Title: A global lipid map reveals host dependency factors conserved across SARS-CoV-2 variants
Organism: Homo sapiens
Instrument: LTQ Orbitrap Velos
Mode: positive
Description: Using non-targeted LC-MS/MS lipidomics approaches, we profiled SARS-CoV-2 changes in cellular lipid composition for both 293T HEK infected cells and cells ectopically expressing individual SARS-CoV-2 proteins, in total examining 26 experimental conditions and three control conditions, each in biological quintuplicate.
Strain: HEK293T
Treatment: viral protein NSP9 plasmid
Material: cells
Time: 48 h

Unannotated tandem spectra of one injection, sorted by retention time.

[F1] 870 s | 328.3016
strong (>30%): 328.3029
medium (5-30%): 117.0737
weak (<5%): 286.3113 310.3157 93.0382 324.0028 286.2246 184.0958 259.7686 159.1169 114.9982 242.8604

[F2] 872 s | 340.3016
strong (>30%): 340.3022
weak (<5%): 335.9194

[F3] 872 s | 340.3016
strong (>30%): 322.3516 323.3098
medium (5-30%): 280.2756 136.1635 248.1559 144.0244 97.0732 242.2524 281.2963 121.0669 256.3115 190.1800 145.0432 181.1599

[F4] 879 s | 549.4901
strong (>30%): 549.4948 95.0860 109.1018
medium (5-30%): 97.1016 123.1173 135.1177 121.1019 111.1174 237.2224 211.2066 149.1332 265.2549 137.1331 239.2382

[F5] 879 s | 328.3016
strong (>30%): 328.3028
weak (<5%): 117.0737 286.3135 310.3145 93.0373 220.8147 252.1706 177.0264 187.8902 124.1237 229.2212 93.8868

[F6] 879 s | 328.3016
strong (>30%): 117.1291 75.0334 311.3484 201.2424
medium (5-30%): 251.8929 188.2284 284.2655 243.2389 300.3729 215.2342 159.1778 323.1737 197.1216 254.1619

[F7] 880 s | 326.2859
strong (>30%): 326.2860
weak (<5%): 324.2267 140.9070

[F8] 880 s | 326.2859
strong (>30%): 309.2477 183.2043
medium (5-30%): 308.2788 284.2532 270.3281 242.2466 291.2435 298.3222 234.2524 228.2008 267.1708 181.0509 159.1610 253.1943

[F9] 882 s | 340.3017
strong (>30%): 340.3025
weak (<5%): 95.0857

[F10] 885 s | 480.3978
strong (>30%): 463.3358 462.4718
medium (5-30%): 422.2491 471.6663 339.3716 445.7373 418.2682 408.7571 313.1539 448.3698 336.0533
weak (<5%): 435.5194 434.4390 390.6614

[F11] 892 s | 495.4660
strong (>30%): 477.4218 439.2296 478.4106
medium (5-30%): 435.3433 397.3821 449.3801 425.4761 421.2144 385.4417 453.2244 459.4879 329.3388 436.8257 381.3850

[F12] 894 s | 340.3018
strong (>30%): 340.3022
weak (<5%): 97.1013

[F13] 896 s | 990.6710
strong (>30%): 637.0953 693.2271 471.2090
medium (5-30%): 583.3112 692.3658 749.2125 527.2606 748.1974 635.7991 563.3218 691.3489
weak (<5%): 731.4263 804.6931 619.3945

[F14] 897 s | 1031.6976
strong (>30%): 1013.7907 995.5309 971.2838 973.7915 949.4525 945.6021 911.5250 383.3847
medium (5-30%): 929.9638 1001.6496 647.7735 397.1437 1012.6631 657.5503

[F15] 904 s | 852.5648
strong (>30%): 184.0745 286.9920
medium (5-30%): 765.4405 528.8636 618.1765 669.3211 367.0802 463.7454 698.3089 163.8027 408.7962 263.7939 696.4487 461.9475

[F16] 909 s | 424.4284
strong (>30%): 406.3486 269.1399 272.0284 257.9303
medium (5-30%): 244.9093 111.8538

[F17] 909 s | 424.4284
strong (>30%): 406.3640 407.3412
medium (5-30%): 301.1454 408.2004 388.4059 405.7367 189.2275 358.4151 312.1728 380.4069 340.2214 366.2996 271.3109 242.2122

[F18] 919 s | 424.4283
strong (>30%): 406.3179 158.0756 407.3355
medium (5-30%): 396.3007 215.1322 364.3816 368.3164 318.2271 354.3279 295.3119 337.2939
weak (<5%): 311.2744 204.0410 202.0720

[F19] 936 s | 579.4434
strong (>30%): 561.5017 225.1735
medium (5-30%): 239.1872 551.4022 521.4357 311.3210 543.7141 519.3879 465.3618 267.2281 266.3344 533.5038 363.6839 562.4022

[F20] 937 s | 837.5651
strong (>30%): 652.5575
medium (5-30%): 819.5773 651.6044 779.5298 818.7286 761.5760 820.4838 750.5717
weak (<5%): 653.2133 778.6144 523.2512 481.1901 739.5102 751.9801

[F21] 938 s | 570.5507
strong (>30%): 272.2277 225.1502
medium (5-30%): 254.2423 328.3703 496.4479 552.4347 135.0168 149.0292 553.4162 137.1231 121.1045
weak (<5%): 123.0093 163.1195 514.5069

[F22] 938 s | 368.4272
strong (>30%): 368.4274
medium (5-30%): 368.3391
weak (<5%): 367.3223 368.3045 368.3904 368.2437

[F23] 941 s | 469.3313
strong (>30%): 329.1822 451.3740 452.4130
medium (5-30%): 450.4501
weak (<5%): 411.2611 460.5083 171.0457 427.2049 370.1773 213.2422 355.3126 413.3890 387.3967 399.3763

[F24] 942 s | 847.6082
strong (>30%): 829.5371 847.5961 509.3339 830.6714 789.6146
medium (5-30%): 758.6020 828.6633 771.4523 459.2468 803.8056 785.7984 788.6007 760.7340 734.5345

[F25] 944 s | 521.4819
strong (>30%): 503.5007 502.5518 504.3544
medium (5-30%): 264.3298 463.2663 461.3441 448.3212 451.2919 493.3572 265.2708 477.4492 479.5516 313.2309
weak (<5%): 285.1295

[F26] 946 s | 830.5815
strong (>30%): 743.4773 812.5970 811.9424 813.6580 570.6635 645.5194 744.4388
medium (5-30%): 795.1396 799.4615 571.6036 772.6273 770.6465 647.6464 749.0045

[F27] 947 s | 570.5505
strong (>30%): 272.3200 225.2078
medium (5-30%): 254.2706 328.3595 496.5376 135.0664 149.0613 570.5530 121.0426 123.0516 137.0687
weak (<5%): 207.1620 151.0972 125.0626

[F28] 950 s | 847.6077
strong (>30%): 829.5679 789.5679 847.6202 509.2542 283.1292
medium (5-30%): 830.8495 459.1915 828.5956 830.2264 746.6173 804.7186 221.9593 786.7040 811.6476

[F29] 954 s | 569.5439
strong (>30%): 271.2372 225.1636
medium (5-30%): 253.2687 551.3393 495.5016 135.0563 327.3799 149.1068 123.1369 120.9984 207.1628
weak (<5%): 153.1245 270.2840 173.1419

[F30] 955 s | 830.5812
strong (>30%): 743.5783 812.7685 772.6421 813.7448 570.6266 811.6444
medium (5-30%): 786.6876 744.5445 771.5822 794.7629 645.6416 588.3010 571.7305 631.0738
